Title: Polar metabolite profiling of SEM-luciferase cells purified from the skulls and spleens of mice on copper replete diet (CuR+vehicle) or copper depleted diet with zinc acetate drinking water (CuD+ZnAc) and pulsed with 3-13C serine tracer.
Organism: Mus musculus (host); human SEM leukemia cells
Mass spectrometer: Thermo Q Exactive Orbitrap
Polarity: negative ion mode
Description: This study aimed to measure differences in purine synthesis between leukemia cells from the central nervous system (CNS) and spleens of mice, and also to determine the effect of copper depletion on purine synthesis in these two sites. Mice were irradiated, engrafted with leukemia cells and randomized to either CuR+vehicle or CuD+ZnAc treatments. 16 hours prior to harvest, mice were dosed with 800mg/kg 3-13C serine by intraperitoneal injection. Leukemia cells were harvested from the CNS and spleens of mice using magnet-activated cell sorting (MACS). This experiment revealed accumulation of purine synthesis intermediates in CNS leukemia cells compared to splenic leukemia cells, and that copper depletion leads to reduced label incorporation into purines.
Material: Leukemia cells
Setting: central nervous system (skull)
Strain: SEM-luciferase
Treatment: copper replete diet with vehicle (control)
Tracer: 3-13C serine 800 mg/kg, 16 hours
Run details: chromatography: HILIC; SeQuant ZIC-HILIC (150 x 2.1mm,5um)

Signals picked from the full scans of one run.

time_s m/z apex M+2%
377 210.034 4.4e5 -
377 207.030 4.2e5 -
377 370.060 4.2e5 -
377 128.011 4.0e5 -
377 139.004 3.6e5 -
377 130.999 3.4e5 -
377 195.030 3.0e5 -
377 437.075 2.6e5 -
378 151.062 1.7e6 -
378 324.067 1.6e6 -
378 323.044 9.9e5 -
378 245.044 7.5e5 -
378 227.202 5.7e5 -
378 593.119 4.2e5 -
378 345.084 3.4e5 -
378 471.100 3.1e5 -
378 295.068 2.9e5 -
378 125.002 2.7e5 -
378 313.176 2.5e5 -
378 249.026 2.4e5 -
379 148.034 1.0e6 -
379 215.020 7.3e5 -
379 245.982 4.2e5 -
379 241.218 3.1e5 -
379 237.062 2.6e5 -
379 308.991 2.3e5 -
380 152.981 8.6e5 -
380 197.996 4.1e5 -
380 135.987 4.0e5 -
380 212.024 3.9e5 -
380 163.062 2.9e5 -
380 181.015 2.7e5 -
382 474.088 9.2e5 -
382 257.996 3.8e5 -
382 325.068 3.4e5 -
382 378.135 3.4e5 -
382 367.008 3.1e5 -
383 122.991 1.7e6 -
383 155.001 1.2e6 -
383 273.977 1.1e6 -
383 303.975 1.1e6 -
383 260.981 7.0e5 -
383 107.992 5.2e5 -
383 242.982 4.2e5 -
383 274.057 3.7e5 -
383 480.090 3.2e5 -
383 419.066 2.9e5 -
383 214.036 2.6e5 -
384 141.020 2.5e6 -
384 364.053 9.6e5 -
384 109.041 5.7e5 -
384 125.900 5.4e5 -
384 269.132 4.0e5 -
384 292.068 3.7e5 -
384 319.021 3.7e5 -
384 98.490 2.9e5 -
384 410.048 2.8e5 -
384 233.067 2.7e5 -
384 549.988 2.6e5 -
385 168.984 8.5e5 -
385 269.213 4.7e5 -
385 198.986 4.7e5 -
385 183.013 4.6e5 -
385 96.009 3.5e5 -
385 183.000 3.4e5 -
385 143.072 3.2e5 -
386 135.945 1.7e6 -
386 170.994 1.3e6 -
386 157.124 1.3e6 -
386 185.987 7.2e5 -
386 349.060 6.9e5 -
386 135.046 6.6e5 -
386 575.109 5.6e5 -
386 171.103 3.7e5 -
386 84.009 3.7e5 -
386 226.040 3.2e5 -
386 91.030 2.5e5 -
386 393.069 2.4e5 -
387 216.016 1.5e6 -
387 242.177 1.3e6 -
387 85.005 7.1e5 -
387 235.047 6.0e5 -
387 217.036 6.0e5 -
387 219.969 3.8e5 -
387 135.971 3.8e5 -
387 231.983 2.9e5 -
387 132.031 2.8e5 -
387 171.988 2.6e5 -
387 205.072 2.4e5 -
389 189.052 5.1e5 -
389 415.010 4.1e5 -
389 334.999 3.3e5 -
389 196.062 3.2e5 -
389 389.054 2.7e5 -
389 287.965 2.6e5 -
389 112.041 2.4e5 -
389 167.994 1.7e5 -
390 134.048 1.2e6 -
390 257.031 9.8e5 -
390 505.065 5.5e5 -
